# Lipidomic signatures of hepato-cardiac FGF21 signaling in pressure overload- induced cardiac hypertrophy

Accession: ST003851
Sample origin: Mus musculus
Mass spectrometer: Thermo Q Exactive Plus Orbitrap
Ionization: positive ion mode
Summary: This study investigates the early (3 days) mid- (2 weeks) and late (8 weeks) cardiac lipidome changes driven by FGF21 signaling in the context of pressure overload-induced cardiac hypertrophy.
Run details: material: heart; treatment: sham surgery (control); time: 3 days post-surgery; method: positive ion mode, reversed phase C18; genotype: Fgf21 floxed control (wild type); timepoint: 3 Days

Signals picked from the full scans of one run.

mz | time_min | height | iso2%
862.6220 | 7.46 | 1.3e5 | -
168.1017 | 7.46 | 8.5e4 | -
614.4840 | 7.46 | 8.3e4 | -
332.2061 | 7.46 | 8.1e4 | -
167.1065 | 7.46 | 7.1e4 | -
494.8810 | 7.48 | 2.2e5 | -
152.1068 | 7.48 | 1.4e5 | -
1478.1137 | 7.48 | 1.4e5 | -
464.8303 | 7.48 | 1.2e5 | -
256.2629 | 7.48 | 9.4e4 | -
388.2686 | 7.48 | 8.8e4 | -
1487.0839 | 7.48 | 7.9e4 | -
814.5706 | 7.49 | 1.8e6 | -
184.0731 | 7.49 | 1.7e6 | -
730.5409 | 7.49 | 1.4e6 | -
850.6422 | 7.49 | 1.0e6 | -
816.5518 | 7.49 | 8.4e5 | -
702.4924 | 7.49 | 8.3e5 | -
468.6632 | 7.49 | 3.1e5 | -
619.4386 | 7.49 | 2.6e5 | -
867.6587 | 7.49 | 1.7e5 | -
760.5303 | 7.49 | 1.5e5 | -
818.5581 | 7.49 | 1.2e5 | -
988.7551 | 7.49 | 9.4e4 | -
182.1901 | 7.49 | 8.1e4 | -
869.6456 | 7.49 | 7.9e4 | -
286.2371 | 7.49 | 7.7e4 | -
778.6077 | 7.49 | 7.1e4 | -
906.6058 | 7.51 | 1.9e6 | 19
889.5793 | 7.51 | 8.6e5 | 20
1403.9752 | 7.51 | 2.1e5 | 47
830.5462 | 7.51 | 1.8e5 | -
653.5510 | 7.51 | 1.7e5 | -
195.1225 | 7.51 | 1.7e5 | -
911.5594 | 7.51 | 1.3e5 | -
934.6366 | 7.51 | 1.3e5 | -
226.1798 | 7.51 | 9.8e4 | -
800.5175 | 7.51 | 8.5e4 | -
446.3107 | 7.51 | 7.7e4 | -
169.1697 | 7.52 | 1.0e6 | -
171.1489 | 7.52 | 5.4e5 | -
440.3575 | 7.52 | 1.6e5 | -
928.6539 | 7.52 | 1.6e5 | -
889.5573 | 7.52 | 1.2e5 | -
930.6064 | 7.52 | 1.2e5 | -
850.6245 | 7.52 | 1.1e5 | -
925.6997 | 7.52 | 9.1e4 | -
226.1586 | 7.52 | 7.5e4 | -
1486.0801 | 7.52 | 6.9e4 | -
744.5543 | 7.54 | 7.5e5 | -
788.5231 | 7.54 | 4.1e5 | -
625.5189 | 7.54 | 3.5e5 | -
853.6413 | 7.54 | 2.2e5 | -
173.2010 | 7.54 | 1.4e5 | -
222.1485 | 7.54 | 1.3e5 | -
909.6684 | 7.54 | 9.9e4 | -
838.6121 | 7.54 | 7.3e4 | -
171.1853 | 7.56 | 8.9e5 | -
776.5591 | 7.56 | 3.8e5 | -
239.1485 | 7.56 | 2.1e5 | -
552.4619 | 7.56 | 1.7e5 | -
831.5497 | 7.56 | 9.4e4 | -
334.1853 | 7.56 | 7.6e4 | -
169.1696 | 7.57 | 1.1e6 | -
1482.0509 | 7.57 | 2.5e5 | -
816.6204 | 7.57 | 1.9e5 | -
856.5807 | 7.57 | 1.8e5 | -
892.6541 | 7.57 | 1.5e5 | -
700.5284 | 7.57 | 1.1e5 | -
416.2485 | 7.57 | 8.0e4 | -
799.5934 | 7.57 | 7.9e4 | -
406.2793 | 7.57 | 7.6e4 | -
402.2481 | 7.57 | 6.9e4 | -
738.5046 | 7.60 | 2.4e5 | -
840.5866 | 7.60 | 1.5e5 | -
556.4417 | 7.60 | 7.8e4 | -
862.6515 | 7.60 | 7.3e4 | -
228.2318 | 7.63 | 2.0e5 | -
747.6034 | 7.63 | 1.2e5 | -
852.6217 | 7.63 | 1.1e5 | -
866.6362 | 7.66 | 4.3e5 | -
575.5028 | 7.66 | 2.9e5 | -
779.0686 | 7.66 | 1.9e5 | -
519.7135 | 7.66 | 1.6e5 | -
704.5602 | 7.66 | 1.4e5 | -
172.1523 | 7.66 | 9.8e4 | -
348.3254 | 7.66 | 8.6e4 | -
352.3052 | 7.66 | 7.4e4 | -
158.0962 | 7.66 | 7.0e4 | -
772.5137 | 7.68 | 2.1e5 | -
576.5062 | 7.68 | 1.8e5 | -
786.4839 | 7.68 | 1.6e5 | -
169.0857 | 7.68 | 1.4e5 | -
290.2683 | 7.68 | 1.2e5 | -
729.5917 | 7.68 | 9.9e4 | -
185.9831 | 7.68 | 9.1e4 | -
211.1326 | 7.68 | 8.9e4 | -
850.5392 | 7.68 | 8.7e4 | -
374.3410 | 7.68 | 8.1e4 | -
607.5081 | 7.70 | 1.9e6 | 10
835.6307 | 7.70 | 1.8e6 | 19
526.2924 | 7.70 | 1.3e6 | -
849.6467 | 7.70 | 1.3e6 | -
508.2818 | 7.70 | 1.1e6 | -
364.2604 | 7.70 | 5.0e5 | -
385.2730 | 7.70 | 4.4e5 | -
717.5623 | 7.70 | 2.5e5 | -
762.5408 | 7.70 | 2.3e5 | -
770.5694 | 7.70 | 1.9e5 | -
187.2557 | 7.70 | 1.8e5 | -
741.5303 | 7.70 | 1.7e5 | -
704.5164 | 7.70 | 1.0e5 | -
194.4207 | 7.70 | 9.5e4 | -
187.2534 | 7.70 | 9.4e4 | -
191.5584 | 7.70 | 8.4e4 | -
575.4660 | 7.70 | 7.3e4 | -
189.3665 | 7.70 | 7.2e4 | -
194.4193 | 7.70 | 7.0e4 | -
167.1541 | 7.72 | 1.6e6 | -
641.5505 | 7.72 | 4.7e5 | -
656.5236 | 7.72 | 4.1e5 | -
1494.0883 | 7.72 | 2.7e5 | -
170.1730 | 7.72 | 1.8e5 | -
863.6637 | 7.72 | 1.8e5 | -
749.1942 | 7.72 | 1.6e5 | -
901.5799 | 7.72 | 1.5e5 | -
438.2972 | 7.72 | 1.4e5 | -
756.5527 | 7.72 | 1.4e5 | -
191.5565 | 7.72 | 7.0e4 | -
181.1220 | 7.72 | 6.9e4 | -
918.6045 | 7.73 | 2.9e5 | -
199.1802 | 7.73 | 2.7e5 | -
391.2835 | 7.73 | 2.3e5 | -
771.5731 | 7.73 | 1.7e5 | -
179.1064 | 7.73 | 1.1e5 | -
270.3149 | 7.73 | 9.8e4 | -
394.3521 | 7.73 | 9.6e4 | -
185.0764 | 7.73 | 9.3e4 | -
769.6184 | 7.73 | 8.3e4 | -
694.4967 | 7.73 | 8.2e4 | -
770.5088 | 7.75 | 1.9e6 | -
824.6266 | 7.75 | 3.6e5 | -
730.5112 | 7.75 | 2.2e5 | -
731.5184 | 7.75 | 1.8e5 | -
849.6278 | 7.75 | 1.7e5 | -
341.3044 | 7.75 | 1.5e5 | -
290.1592 | 7.75 | 1.2e5 | -
826.5559 | 7.76 | 2.1e5 | -
730.5191 | 7.76 | 2.0e5 | -
802.5735 | 7.76 | 2.0e5 | -
628.5382 | 7.76 | 2.0e5 | -
910.6311 | 7.76 | 1.5e5 | -
516.3315 | 7.76 | 1.1e5 | -
327.0075 | 7.76 | 1.0e5 | -
606.5085 | 7.76 | 9.8e4 | -
770.5874 | 7.78 | 1.4e5 | -
496.4203 | 7.78 | 9.8e4 | -
165.0908 | 7.78 | 9.2e4 | -
591.5347 | 7.78 | 7.7e4 | -
815.5746 | 7.79 | 1.6e5 | -
283.1745 | 7.79 | 1.4e5 | -
885.6325 | 7.79 | 9.9e4 | -
540.5346 | 7.79 | 7.9e4 | -
1490.0558 | 7.82 | 5.8e5 | 41
627.5346 | 7.82 | 4.3e5 | -
843.5843 | 7.82 | 4.2e5 | -
871.6165 | 7.82 | 1.6e5 | -
827.5597 | 7.82 | 1.6e5 | -
927.6780 | 7.82 | 1.1e5 | -
845.5898 | 7.82 | 8.2e4 | -
227.1750 | 7.82 | 7.5e4 | -
860.6153 | 7.83 | 1.4e6 | 17
716.5589 | 7.83 | 3.8e5 | -
800.5192 | 7.83 | 3.1e5 | -
637.5190 | 7.83 | 2.6e5 | -
865.6422 | 7.83 | 2.3e5 | -
860.5950 | 7.83 | 1.9e5 | -
482.4046 | 7.83 | 1.5e5 | -
682.5403 | 7.83 | 1.5e5 | -
913.6619 | 7.83 | 1.5e5 | -
879.6570 | 7.83 | 1.2e5 | -
886.6333 | 7.83 | 9.6e4 | -
760.5271 | 7.83 | 8.8e4 | -
267.1586 | 7.83 | 7.5e4 | -
601.5184 | 7.87 | 2.1e5 | -
852.6486 | 7.87 | 1.1e5 | -
659.5437 | 7.87 | 1.0e5 | -
448.2900 | 7.87 | 7.8e4 | -
392.2637 | 7.87 | 7.7e4 | -
788.6148 | 7.87 | 7.6e4 | -
838.5594 | 7.89 | 4.3e5 | 17
158.1537 | 7.89 | 1.4e5 | -
193.1221 | 7.89 | 7.6e4 | -
829.6409 | 7.89 | 7.4e4 | -
185.9832 | 7.89 | 7.0e4 | -
224.1277 | 7.92 | 1.9e6 | -
534.7236 | 7.92 | 4.0e5 | -
344.2272 | 7.92 | 1.6e5 | -
502.3157 | 7.92 | 1.5e5 | -
390.2760 | 7.92 | 1.4e5 | -
572.4367 | 7.92 | 1.3e5 | -
756.5318 | 7.92 | 1.3e5 | -
396.3313 | 7.92 | 1.1e5 | -
208.1329 | 7.92 | 1.1e5 | -
258.2787 | 7.92 | 8.7e4 | -
875.6438 | 7.92 | 8.2e4 | -
330.3360 | 7.92 | 7.5e4 | -
861.6468 | 7.94 | 1.2e6 | -
633.5237 | 7.94 | 7.2e5 | -
171.1489 | 7.94 | 6.3e5 | -
875.6625 | 7.94 | 5.8e5 | 17
801.0795 | 7.94 | 4.6e5 | -
854.6367 | 7.94 | 3.5e5 | -
630.5088 | 7.94 | 2.1e5 | -
757.5319 | 7.94 | 1.2e5 | -
230.2474 | 7.94 | 1.1e5 | -
401.2942 | 7.94 | 1.0e5 | -
362.2166 | 7.94 | 9.6e4 | -
401.0432 | 7.94 | 9.1e4 | -
789.5468 | 7.94 | 8.6e4 | -
329.0046 | 7.94 | 7.9e4 | -
804.5541 | 7.96 | 1.4e6 | -
835.5873 | 7.96 | 4.8e5 | -
736.5288 | 7.96 | 2.0e5 | -
844.6193 | 7.96 | 1.2e5 | -
807.6009 | 7.96 | 1.1e5 | -
229.2271 | 7.96 | 9.2e4 | -
446.3107 | 7.96 | 8.1e4 | -
847.6296 | 7.96 | 8.1e4 | -
718.5752 | 7.97 | 1.3e6 | -
814.5565 | 7.97 | 6.8e5 | -
534.3892 | 7.97 | 3.6e5 | -
274.2734 | 7.97 | 2.9e5 | -
503.3193 | 7.97 | 8.3e4 | -
756.6367 | 7.97 | 7.9e4 | -
300.1439 | 7.97 | 7.3e4 | -
699.8246 | 7.97 | 7.0e4 | -
210.1122 | 7.97 | 6.9e4 | -
740.6040 | 7.99 | 5.1e5 | -
1209.7833 | 7.99 | 3.9e5 | 31
812.4978 | 7.99 | 1.7e5 | -
868.6541 | 7.99 | 1.6e5 | -
818.5653 | 7.99 | 1.6e5 | -
362.2530 | 7.99 | 1.0e5 | -
617.5502 | 7.99 | 9.4e4 | -
840.6207 | 7.99 | 8.4e4 | -
1231.7649 | 7.99 | 8.3e4 | -
358.3673 | 7.99 | 8.0e4 | -
162.0759 | 8.01 | 1.6e5 | -
195.1225 | 8.01 | 1.6e5 | -
388.2534 | 8.01 | 1.3e5 | -
222.1121 | 8.01 | 1.1e5 | -
418.2794 | 8.01 | 1.0e5 | -
817.6233 | 8.01 | 8.5e4 | -
244.1903 | 8.01 | 7.6e4 | -
865.6242 | 8.01 | 7.4e4 | -
430.3884 | 8.01 | 7.2e4 | -
358.2582 | 8.01 | 7.1e4 | -
194.1173 | 8.02 | 5.1e5 | -
153.1384 | 8.02 | 2.1e5 | -
814.5730 | 8.02 | 1.8e5 | -
880.6541 | 8.02 | 1.5e5 | -
720.5810 | 8.02 | 1.3e5 | -
346.2217 | 8.02 | 1.2e5 | -
286.3098 | 8.02 | 1.0e5 | -
376.2687 | 8.02 | 7.5e4 | -
420.2586 | 8.02 | 7.4e4 | -
818.5080 | 8.03 | 1.3e5 | -
432.2951 | 8.03 | 9.2e4 | -
478.3887 | 8.03 | 8.9e4 | -
404.2637 | 8.05 | 1.2e5 | -
388.2687 | 8.05 | 1.0e5 | -
352.2323 | 8.05 | 8.3e4 | -
462.3057 | 8.05 | 8.1e4 | -
864.6210 | 8.06 | 1.3e5 | -
172.1887 | 8.06 | 1.2e5 | -
486.3549 | 8.06 | 1.2e5 | -
699.1566 | 8.06 | 1.1e5 | -
332.2062 | 8.06 | 9.5e4 | -
302.3047 | 8.06 | 8.9e4 | -
845.5853 | 8.06 | 7.9e4 | -
837.6466 | 8.06 | 7.3e4 | -
169.1697 | 8.08 | 1.1e6 | -
591.5345 | 8.08 | 3.4e5 | -
828.5518 | 8.08 | 1.6e5 | -
780.5751 | 8.08 | 1.4e5 | -
474.2843 | 8.08 | 9.4e4 | -
840.5865 | 8.08 | 9.3e4 | -
402.2844 | 8.08 | 8.3e4 | -
416.3000 | 8.08 | 7.7e4 | -
330.2633 | 8.08 | 6.9e4 | -
366.2480 | 8.10 | 9.5e4 | -
334.2216 | 8.10 | 8.6e4 | -
378.2480 | 8.10 | 8.5e4 | -
420.2951 | 8.10 | 7.5e4 | -
186.0579 | 8.11 | 5.6e5 | -
788.5206 | 8.11 | 4.7e5 | -
772.5276 | 8.11 | 4.6e5 | -
706.5407 | 8.11 | 4.4e5 | -
800.6284 | 8.11 | 3.6e5 | -
754.5389 | 8.11 | 2.0e5 | -
826.6439 | 8.11 | 1.7e5 | -
805.6418 | 8.11 | 1.2e5 | -
781.5561 | 8.11 | 1.2e5 | -
318.1905 | 8.11 | 1.2e5 | -
180.1380 | 8.11 | 1.2e5 | -
360.2374 | 8.11 | 1.1e5 | -
853.6418 | 8.11 | 9.8e4 | -
376.2324 | 8.11 | 9.5e4 | -
625.5192 | 8.11 | 8.6e4 | -
348.3255 | 8.11 | 7.1e4 | -
164.1432 | 8.13 | 4.1e5 | -
458.3755 | 8.13 | 2.6e5 | 34
719.6055 | 8.13 | 1.3e5 | -
176.1279 | 8.13 | 9.4e4 | -
416.3727 | 8.13 | 7.7e4 | -
318.3149 | 8.13 | 7.4e4 | -
171.1853 | 8.16 | 9.2e5 | -
764.5576 | 8.16 | 5.4e5 | -
354.2843 | 8.16 | 2.7e5 | -
178.1224 | 8.16 | 2.0e5 | -
655.5665 | 8.16 | 1.3e5 | -
460.2684 | 8.16 | 1.2e5 | -
699.4908 | 8.16 | 9.2e4 | -
406.2794 | 8.16 | 9.1e4 | -
302.1956 | 8.16 | 8.6e4 | -
390.2481 | 8.16 | 8.5e4 | -
344.2427 | 8.16 | 8.1e4 | -
632.5251 | 8.17 | 5.5e5 | -
848.6143 | 8.17 | 2.0e5 | -
656.5250 | 8.17 | 1.3e5 | -
374.2531 | 8.17 | 1.0e5 | -
932.6222 | 8.17 | 9.5e4 | -
660.5573 | 8.17 | 9.1e4 | -
810.5027 | 8.17 | 7.4e4 | -
769.5581 | 8.19 | 2.6e5 | -
893.6365 | 8.19 | 1.9e5 | -
364.2322 | 8.19 | 1.1e5 | -
320.2061 | 8.19 | 8.7e4 | -
684.5567 | 8.19 | 7.6e4 | -
288.1800 | 8.19 | 7.1e4 | -
921.6686 | 8.21 | 2.7e5 | 17
830.6389 | 8.21 | 2.3e5 | -
879.6218 | 8.21 | 2.1e5 | -
826.5742 | 8.21 | 2.0e5 | -
935.6848 | 8.21 | 1.8e5 | -
178.1588 | 8.21 | 1.7e5 | -
348.2374 | 8.21 | 9.0e4 | -
863.6452 | 8.21 | 7.2e4 | -
852.6579 | 8.22 | 4.2e5 | 11
629.5507 | 8.22 | 2.9e5 | -
368.4244 | 8.22 | 2.4e5 | -
184.0732 | 8.24 | 9.7e5 | -
714.1678 | 8.24 | 1.4e5 | -
832.5623 | 8.24 | 1.4e5 | -
798.5417 | 8.24 | 1.1e5 | -
906.6060 | 8.24 | 8.2e4 | -
746.5100 | 8.26 | 2.9e5 | -
566.2877 | 8.26 | 1.8e5 | -
851.5898 | 8.26 | 1.7e5 | -
438.3784 | 8.26 | 1.4e5 | -
214.2274 | 8.26 | 1.1e5 | -
892.6542 | 8.27 | 1.3e6 | 20
800.5594 | 8.27 | 9.4e5 | 16
779.6146 | 8.27 | 5.3e5 | 14
390.3100 | 8.27 | 3.9e5 | -
872.5553 | 8.27 | 3.4e5 | -
856.5612 | 8.27 | 3.1e5 | -
878.6370 | 8.27 | 2.2e5 | -
709.5009 | 8.27 | 9.1e4 | -
425.4903 | 8.27 | 7.7e4 | -
806.6028 | 8.29 | 1.2e6 | -
732.5568 | 8.29 | 8.1e5 | -
385.2730 | 8.29 | 3.8e5 | -
502.2919 | 8.35 | 2.8e5 | -
584.2983 | 8.35 | 2.1e5 | -
833.5805 | 8.37 | 4.3e5 | -
208.5222 | 8.37 | 4.3e5 | -
371.3147 | 8.37 | 2.2e5 | -
833.6041 | 8.38 | 9.4e5 | -
833.7973 | 8.38 | 6.7e5 | -
209.0244 | 8.38 | 4.6e5 | -
834.8982 | 8.38 | 3.5e5 | -
226.1195 | 8.40 | 4.5e5 | -
195.1388 | 8.40 | 2.2e5 | -
209.0225 | 8.45 | 1.9e5 | -
208.7708 | 8.46 | 9.8e5 | -
609.5243 | 8.46 | 2.2e5 | -
419.3148 | 8.46 | 1.7e5 | -
768.5531 | 8.49 | 1.3e6 | -
605.5496 | 8.49 | 2.7e5 | -
195.6583 | 8.49 | 1.5e5 | -
228.1953 | 8.49 | 1.5e5 | -
819.6117 | 8.51 | 6.2e5 | -
805.5953 | 8.51 | 3.7e5 | -
1465.1650 | 8.51 | 2.9e5 | -
814.5609 | 8.51 | 2.8e5 | -
334.3370 | 8.51 | 2.3e5 | -
195.6842 | 8.51 | 2.2e5 | -
790.7738 | 8.54 | 5.6e5 | -
